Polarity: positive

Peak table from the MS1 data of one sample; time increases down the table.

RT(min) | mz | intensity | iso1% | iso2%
0.10 | 382.844 | 7.1e1 | - | -
0.13 | 116.954 | 5.4e1 | - | -
0.16 | 381.841 | 4.3e1 | - | -
0.17 | 379.845 | 4.6e1 | - | -
0.18 | 178.992 | 4.0e1 | - | -
0.19 | 281.049 | 4.4e1 | 30 | -
0.24 | 384.840 | 5.9e1 | - | -
0.25 | 139.987 | 1.3e2 | - | -
0.25 | 149.935 | 6.1e1 | - | -
0.30 | 144.965 | 4.4e1 | - | -
0.30 | 130.969 | 5.2e1 | - | -
0.31 | 382.842 | 6.6e1 | - | -
0.32 | 341.814 | 3.9e1 | - | -
0.33 | 386.840 | 5.1e1 | - | -
0.34 | 188.980 | 4.1e1 | - | -
0.37 | 382.838 | 5.9e1 | - | -
0.37 | 380.844 | 5.8e1 | - | -
0.38 | 185.987 | 4.3e1 | - | -
0.49 | 117.962 | 8.9e1 | - | -
0.49 | 281.049 | 4.8e1 | - | -
0.49 | 384.848 | 4.6e1 | - | -
0.49 | 185.987 | 4.3e1 | - | -
0.50 | 116.953 | 5.5e1 | - | -
0.54 | 182.964 | 1.1e2 | - | -
0.54 | 281.053 | 5.6e1 | - | -
0.55 | 144.965 | 4.0e1 | - | -
0.56 | 382.842 | 7.1e1 | - | -
0.57 | 380.839 | 6.2e1 | - | -
0.57 | 140.951 | 5.4e1 | - | -
0.57 | 383.841 | 5.8e1 | - | -
0.58 | 381.837 | 4.1e1 | - | -
0.61 | 139.988 | 1.3e2 | - | -
0.61 | 386.838 | 4.6e1 | - | -
0.62 | 186.979 | 1.8e2 | 16 | -
0.62 | 185.988 | 4.3e1 | - | -
0.62 | 385.842 | 4.0e1 | - | -
0.63 | 147.944 | 1.0e2 | - | -
0.63 | 140.954 | 5.2e1 | - | -
0.63 | 138.975 | 5.5e1 | - | -
0.63 | 386.843 | 5.0e1 | - | -
0.64 | 297.081 | 7.5e1 | - | -
0.64 | 382.843 | 5.4e1 | - | -
0.66 | 281.054 | 4.8e1 | - | -
0.68 | 257.939 | 7.7e1 | - | -
0.70 | 241.998 | 2.0e2 | - | -
0.70 | 244.004 | 1.1e2 | - | -
0.70 | 413.873 | 1.0e2 | - | -
0.70 | 255.937 | 5.5e1 | - | -
0.71 | 582.887 | 1.1e2 | - | -
0.71 | 428.895 | 9.7e1 | - | -
0.71 | 130.020 | 8.3e1 | - | -
0.71 | 152.038 | 7.9e1 | - | -
0.71 | 516.882 | 7.9e1 | - | -
0.71 | 497.906 | 6.7e1 | - | -
0.71 | 800.804 | 6.6e1 | - | -
0.71 | 599.863 | 6.4e1 | - | -
0.71 | 799.816 | 6.2e1 | - | -
0.71 | 769.818 | 5.9e1 | - | -
0.71 | 156.016 | 5.6e1 | - | -
0.71 | 905.784 | 4.8e1 | - | -
0.71 | 622.843 | 4.5e1 | - | -
0.71 | 818.790 | 4.4e1 | - | -
0.71 | 869.791 | 4.3e1 | - | -
0.71 | 815.801 | 4.3e1 | - | -
0.71 | 302.897 | 4.0e1 | - | -
0.72 | 129.035 | 1.9e2 | - | -
0.72 | 643.865 | 1.8e2 | - | -
0.72 | 385.920 | 1.7e2 | - | -
0.72 | 110.766 | 1.7e2 | - | -
0.72 | 512.883 | 1.7e2 | - | -
0.72 | 328.895 | 1.5e2 | - | -
0.72 | 584.887 | 1.5e2 | - | -
0.72 | 540.881 | 1.5e2 | 53 | -
0.72 | 414.878 | 1.4e2 | - | -
0.72 | 270.945 | 1.4e2 | - | -
0.72 | 110.980 | 1.3e2 | - | -
0.72 | 386.919 | 1.3e2 | - | -
0.72 | 528.866 | 1.3e2 | - | -
0.72 | 583.887 | 1.2e2 | - | -
0.72 | 686.824 | 1.2e2 | 54 | 71
0.72 | 627.858 | 1.1e2 | - | -
0.72 | 585.890 | 1.0e2 | - | -
0.72 | 600.860 | 1.0e2 | - | -
0.72 | 513.882 | 1.0e2 | - | -
0.72 | 239.966 | 1.0e2 | - | -
0.72 | 170.066 | 9.2e1 | - | -
0.72 | 586.880 | 7.9e1 | - | -
0.72 | 770.831 | 7.6e1 | - | -
0.72 | 901.786 | 7.0e1 | - | -
0.72 | 412.919 | 7.0e1 | - | -
0.72 | 100.025 | 6.9e1 | - | -
0.72 | 758.823 | 6.9e1 | - | -
0.72 | 660.835 | 6.9e1 | - | -
0.72 | 659.838 | 6.8e1 | - | -
0.72 | 608.858 | 6.7e1 | - | -
0.72 | 756.828 | 6.7e1 | - | -
0.72 | 785.821 | 6.5e1 | - | -
0.72 | 265.928 | 6.2e1 | - | -
0.72 | 153.034 | 6.1e1 | - | -
0.72 | 898.780 | 6.1e1 | 91 | 105
0.72 | 601.853 | 6.0e1 | - | -
0.72 | 857.793 | 5.8e1 | - | -
0.72 | 774.807 | 5.8e1 | 59 | -
0.72 | 486.883 | 5.7e1 | - | -
0.72 | 887.800 | 4.5e1 | - | -
0.72 | 538.886 | 4.4e1 | - | -
0.72 | 697.827 | 4.3e1 | - | -
0.72 | 682.826 | 4.1e1 | - | -
0.72 | 703.812 | 4.1e1 | - | -
0.73 | 556.862 | 2.1e2 | 55 | 59
0.73 | 656.858 | 2.0e2 | 62 | -
0.73 | 202.971 | 2.0e2 | - | -
0.73 | 201.974 | 1.9e2 | - | -
0.73 | 426.896 | 1.7e2 | - | -
0.73 | 655.856 | 1.5e2 | - | -
0.73 | 670.838 | 1.5e2 | - | -
0.73 | 644.849 | 1.5e2 | - | -
0.73 | 269.947 | 1.3e2 | - | -
0.73 | 626.860 | 1.2e2 | - | -
0.73 | 672.833 | 1.2e2 | 63 | 61
0.73 | 572.836 | 1.1e2 | - | -
0.73 | 458.856 | 1.1e2 | - | -
0.73 | 614.859 | 9.7e1 | 53 | -
0.73 | 598.860 | 9.3e1 | - | -
0.73 | 530.859 | 8.7e1 | - | -
0.73 | 629.860 | 8.2e1 | - | -
0.73 | 263.933 | 8.1e1 | - | -
0.73 | 496.908 | 8.1e1 | - | -
0.73 | 728.818 | 7.9e1 | - | -
0.73 | 613.883 | 7.7e1 | - | -
0.73 | 284.924 | 7.4e1 | - | -
0.73 | 515.884 | 7.2e1 | - | -
0.73 | 149.949 | 6.9e1 | - | -
0.73 | 714.834 | 6.8e1 | - | -
0.73 | 786.802 | 6.4e1 | - | -
0.73 | 574.841 | 6.3e1 | - | -
0.73 | 484.876 | 6.2e1 | - | -
0.73 | 771.808 | 6.2e1 | - | -
0.73 | 740.832 | 6.0e1 | 71 | -
0.73 | 286.923 | 5.5e1 | - | -
0.73 | 267.932 | 5.5e1 | - | -
0.73 | 602.859 | 5.4e1 | - | -
0.73 | 760.807 | 5.2e1 | - | -
0.73 | 798.798 | 4.8e1 | - | -
0.73 | 704.818 | 4.8e1 | - | -
0.73 | 873.793 | 4.6e1 | - | -
0.73 | 903.785 | 4.5e1 | - | -
0.74 | 399.903 | 1.7e2 | - | -
0.74 | 410.920 | 9.0e1 | - | -
0.74 | 216.950 | 9.0e1 | - | -
0.74 | 427.902 | 8.9e1 | - | -
0.74 | 498.906 | 8.2e1 | - | -
0.74 | 113.015 | 5.6e1 | - | -
0.74 | 828.806 | 5.1e1 | - | -
0.74 | 814.791 | 5.0e1 | - | -
0.74 | 115.990 | 4.4e1 | - | -
0.74 | 218.986 | 4.4e1 | - | -
0.74 | 721.814 | 4.1e1 | - | -
0.74 | 132.134 | 9.6e1 | - | -
0.74 | 529.862 | 6.5e1 | - | -
0.74 | 482.847 | 4.4e1 | - | -
0.75 | 146.165 | 1.7e2 | - | -
0.77 | 572.754 | 1.8e2 | - | -
0.79 | 616.681 | 1.5e2 | - | -
0.79 | 754.589 | 1.3e2 | - | -
0.79 | 526.760 | 1.2e2 | - | -
0.79 | 291.850 | 1.1e2 | - | -
0.79 | 124.923 | 2.0e2 | - | -
0.79 | 442.798 | 9.9e1 | - | -
0.83 | 167.022 | 1.8e2 | - | -
0.84 | 270.200 | 1.3e2 | - | -
0.84 | 156.077 | 1.1e2 | - | -
0.84 | 612.788 | 6.7e1 | - | -
0.85 | 120.066 | 2.0e2 | - | -
0.85 | 341.815 | 1.9e2 | - | -
0.85 | 442.767 | 1.5e2 | - | -
0.85 | 656.783 | 9.9e1 | - | -
0.85 | 130.385 | 8.3e1 | - | -
0.85 | 646.673 | 8.1e1 | - | -
0.85 | 517.696 | 5.2e1 | - | -
0.85 | 131.055 | 1.9e2 | - | -
0.85 | 353.923 | 1.7e2 | - | -
0.85 | 214.059 | 1.7e2 | - | -
0.85 | 254.971 | 1.1e2 | - | -
0.85 | 454.875 | 1.1e2 | - | -
0.85 | 130.326 | 1.1e2 | - | -
0.85 | 466.984 | 1.0e2 | - | -
0.85 | 313.794 | 9.2e1 | - | -
0.85 | 203.053 | 8.8e1 | - | -
0.85 | 242.865 | 7.9e1 | - | -
0.85 | 527.813 | 7.8e1 | - | -
0.85 | 336.948 | 4.6e1 | - | -
0.86 | 176.113 | 8.9e1 | - | -
0.86 | 249.040 | 7.5e1 | - | -
0.86 | 159.077 | 7.2e1 | - | -
0.86 | 221.026 | 6.2e1 | - | -
0.86 | 449.733 | 5.0e1 | - | -
0.86 | 348.772 | 4.7e1 | - | -
0.87 | 298.988 | 5.4e1 | - | -
0.87 | 106.053 | 4.4e1 | - | -
0.87 | 297.078 | 4.2e1 | - | -
0.88 | 455.114 | 1.2e2 | - | -
0.88 | 174.894 | 1.1e2 | - | -
0.88 | 642.971 | 1.1e2 | - | -
0.88 | 285.011 | 4.1e1 | - | -
0.89 | 139.059 | 1.0e2 | - | -
0.89 | 605.011 | 7.0e1 | - | -
0.89 | 399.139 | 6.0e1 | - | -
0.90 | 302.025 | 2.0e2 | - | -
0.91 | 265.014 | 1.1e2 | - | -
0.91 | 264.020 | 9.6e1 | - | -
0.91 | 462.000 | 2.1e2 | - | -
0.91 | 462.180 | 1.9e2 | - | -
0.91 | 608.066 | 1.8e2 | - | -
0.91 | 304.150 | 1.3e2 | - | -
0.91 | 624.069 | 1.2e2 | - | -
0.91 | 857.068 | 1.1e2 | - | -
0.91 | 497.992 | 1.1e2 | - | -
0.91 | 858.075 | 1.0e2 | - | -
0.91 | 477.162 | 9.2e1 | - | -
0.91 | 448.164 | 9.2e1 | - | -
0.91 | 258.108 | 8.5e1 | - | -
0.91 | 1097.092 | 7.8e1 | - | -
0.91 | 404.175 | 5.9e1 | - | -
0.91 | 950.182 | 5.8e1 | - | -
0.92 | 134.049 | 1.8e2 | - | -
0.92 | 871.062 | 1.5e2 | - | -
0.92 | 939.032 | 1.1e2 | - | -
0.92 | 938.039 | 1.0e2 | - | -
0.92 | 921.019 | 9.3e1 | - | -
0.92 | 1098.085 | 9.2e1 | - | -
0.92 | 719.092 | 9.1e1 | - | -
0.92 | 346.053 | 7.8e1 | - | -
0.92 | 490.025 | 7.6e1 | - | -
0.92 | 1083.092 | 7.6e1 | - | -
0.92 | 873.059 | 7.0e1 | - | -
0.92 | 1089.154 | 5.2e1 | - | -
0.93 | 234.001 | 1.3e2 | - | -
0.93 | 593.078 | 1.2e2 | - | -
0.93 | 1043.178 | 1.2e2 | - | -
0.93 | 499.109 | 1.2e2 | - | -
0.93 | 668.180 | 1.1e2 | - | -
0.93 | 753.276 | 1.0e2 | - | -
0.93 | 191.102 | 7.9e1 | - | -
0.93 | 1412.053 | 7.7e1 | - | -
0.93 | 684.101 | 7.6e1 | - | -
0.93 | 699.177 | 7.5e1 | - | -
0.93 | 567.134 | 7.4e1 | - | -
0.93 | 519.174 | 7.2e1 | - | -
0.93 | 1260.116 | 6.8e1 | - | -
0.93 | 1031.123 | 6.6e1 | - | -
0.93 | 1049.105 | 6.5e1 | - | -
0.93 | 149.066 | 6.2e1 | - | -
0.93 | 575.106 | 6.1e1 | - | -
0.93 | 616.110 | 5.9e1 | - | -
0.93 | 1122.176 | 5.8e1 | - | -
0.93 | 582.195 | 4.5e1 | - | -
0.94 | 482.105 | 1.2e2 | - | -
0.94 | 332.132 | 1.2e2 | - | -
0.94 | 372.111 | 1.2e2 | - | -
0.94 | 685.161 | 1.1e2 | - | -
0.94 | 1050.206 | 1.1e2 | - | -
0.94 | 177.057 | 9.9e1 | - | -
0.94 | 210.061 | 8.2e1 | - | -
0.94 | 647.174 | 7.1e1 | - | -
0.94 | 480.003 | 6.4e1 | - | -
0.94 | 1075.129 | 5.1e1 | - | -
0.94 | 892.204 | 5.1e1 | - | -
0.94 | 823.086 | 4.6e1 | - | -
0.94 | 297.081 | 4.0e1 | - | -
0.95 | 310.087 | 1.6e2 | - | -
0.95 | 179.049 | 1.1e2 | - | -
0.95 | 1046.125 | 9.4e1 | 69 | -
0.95 | 189.040 | 9.2e1 | - | -
0.95 | 1079.090 | 7.2e1 | - | -
0.95 | 967.980 | 6.3e1 | - | -
0.95 | 1220.150 | 6.3e1 | - | -
0.95 | 157.015 | 6.0e1 | - | -
0.95 | 115.039 | 5.7e1 | - | -
0.95 | 923.009 | 5.0e1 | - | -
0.95 | 143.034 | 5.0e1 | - | -
0.95 | 238.036 | 5.0e1 | - | -
0.96 | 1063.087 | 1.2e2 | - | -
0.96 | 1066.079 | 8.8e1 | - | -
0.96 | 615.123 | 6.9e1 | - | -
0.96 | 1061.107 | 5.5e1 | - | -
0.96 | 924.028 | 4.3e1 | - | -
0.96 | 556.115 | 2.0e2 | - | -
0.96 | 573.101 | 1.1e2 | - | -
0.96 | 492.154 | 6.9e1 | - | -
0.96 | 534.152 | 6.4e1 | - | -
0.96 | 1374.089 | 5.3e1 | - | -
0.97 | 132.049 | 1.9e2 | - | -
0.97 | 967.255 | 1.3e2 | 54 | 49
0.97 | 573.111 | 1.2e2 | - | -
0.97 | 739.260 | 9.7e1 | - | -
0.97 | 340.087 | 9.5e1 | - | -
0.97 | 899.058 | 9.2e1 | - | -
0.97 | 1080.088 | 9.2e1 | 57 | -
0.97 | 741.207 | 8.9e1 | - | -
0.97 | 805.142 | 8.7e1 | - | -
0.97 | 539.105 | 8.5e1 | - | -
0.97 | 348.070 | 7.9e1 | - | -
0.97 | 740.258 | 7.5e1 | - | -
0.97 | 1030.144 | 6.7e1 | - | -
0.97 | 797.152 | 6.6e1 | - | -
0.97 | 864.152 | 6.5e1 | - | -
0.97 | 432.169 | 6.3e1 | - | -
0.97 | 184.022 | 4.9e1 | - | -
0.98 | 795.149 | 2.0e2 | - | -
0.98 | 754.262 | 1.7e2 | 42 | -
0.98 | 182.030 | 1.7e2 | - | -
0.98 | 613.162 | 1.7e2 | - | -
0.98 | 128.054 | 1.5e2 | - | -
0.98 | 325.079 | 1.4e2 | - | -
0.98 | 835.098 | 1.4e2 | - | -
0.98 | 541.120 | 1.3e2 | - | -
0.98 | 915.057 | 1.3e2 | 39 | -
0.98 | 599.130 | 1.2e2 | - | -
0.98 | 819.105 | 1.1e2 | 84 | 53
0.98 | 722.273 | 1.0e2 | - | -
0.98 | 391.063 | 9.8e1 | - | -
0.98 | 558.110 | 9.8e1 | - | -
0.98 | 897.079 | 9.2e1 | - | -
0.98 | 598.150 | 9.2e1 | - | -
0.98 | 1005.227 | 9.0e1 | - | -
0.98 | 527.105 | 8.7e1 | - | -
0.98 | 118.032 | 8.5e1 | - | -
0.98 | 682.154 | 7.9e1 | - | -
0.98 | 116.760 | 7.8e1 | - | -
0.98 | 311.104 | 7.3e1 | - | -
0.98 | 875.104 | 7.2e1 | - | -
0.98 | 928.020 | 7.2e1 | 91 | 72
0.98 | 781.131 | 7.1e1 | - | -
0.98 | 520.160 | 6.8e1 | - | -
0.98 | 116.850 | 6.5e1 | - | -
0.98 | 628.155 | 6.5e1 | - | -
0.98 | 1391.063 | 6.5e1 | - | -
0.98 | 1071.305 | 6.3e1 | - | -
0.98 | 171.079 | 5.5e1 | - | -
0.98 | 626.195 | 5.3e1 | - | -
0.98 | 104.069 | 4.2e1 | - | -
0.99 | 818.124 | 1.8e2 | - | -
0.99 | 851.071 | 9.6e1 | - | -
0.99 | 1065.088 | 9.2e1 | - | -
0.99 | 276.000 | 8.4e1 | - | -
0.99 | 788.127 | 6.4e1 | - | -
0.99 | 162.077 | 6.2e1 | - | -
0.99 | 1103.174 | 6.2e1 | - | -
0.99 | 114.102 | 5.5e1 | - | -
0.99 | 276.118 | 5.0e1 | - | -
0.99 | 178.038 | 4.6e1 | - | -
0.99 | 187.110 | 4.2e1 | - | -
0.99 | 330.116 | 4.1e1 | - | -
1.00 | 664.117 | 1.5e2 | - | -
1.00 | 460.028 | 1.3e2 | - | -
1.00 | 1064.067 | 9.7e1 | - | -
1.00 | 917.026 | 7.7e1 | - | -
1.00 | 1077.099 | 5.7e1 | - | -
1.00 | 136.079 | 4.5e1 | - | -
1.00 | 101.042 | 4.0e1 | - | -
1.01 | 933.024 | 1.5e2 | 41 | -
1.01 | 1078.091 | 1.0e2 | - | -
1.01 | 853.069 | 5.4e1 | 47 | -
1.01 | 1100.169 | 5.3e1 | - | -
1.01 | 953.993 | 4.4e1 | - | -
1.01 | 735.023 | 4.2e1 | - | -
1.01 | 461.017 | 4.1e1 | - | -
1.02 | 954.976 | 1.9e2 | 42 | 87
1.02 | 966.984 | 1.2e2 | 51 | -
1.02 | 1064.082 | 1.1e2 | - | -
1.02 | 958.969 | 8.2e1 | - | -
1.02 | 583.207 | 6.7e1 | - | -
1.02 | 702.034 | 6.1e1 | - | -
1.02 | 689.016 | 5.2e1 | - | -
1.02 | 464.007 | 5.2e1 | - | -
1.02 | 965.976 | 5.1e1 | - | -
1.02 | 690.022 | 4.8e1 | - | -
1.02 | 671.034 | 4.6e1 | - | -
1.02 | 608.067 | 4.4e1 | - | -
1.02 | 741.194 | 7.7e1 | - | -
1.03 | 686.010 | 1.4e2 | 42 | 51
1.03 | 822.080 | 1.3e2 | - | -
1.03 | 706.033 | 7.3e1 | - | -
1.03 | 732.045 | 6.1e1 | - | -
1.03 | 676.033 | 5.6e1 | - | -
1.04 | 495.973 | 1.7e2 | - | -
1.04 | 674.034 | 9.2e1 | - | -
1.04 | 593.072 | 9.2e1 | - | -
1.04 | 628.005 | 7.4e1 | - | -
1.04 | 589.071 | 7.3e1 | - | -
1.04 | 592.076 | 6.1e1 | - | -
1.04 | 179.050 | 5.2e1 | - | -
1.04 | 630.010 | 4.4e1 | - | -
1.04 | 464.987 | 4.0e1 | - | -
1.05 | 700.024 | 1.2e2 | - | -
1.05 | 230.988 | 7.9e1 | - | -
1.05 | 497.973 | 7.1e1 | - | -
1.05 | 682.994 | 5.5e1 | - | -
1.05 | 823.073 | 5.2e1 | - | -
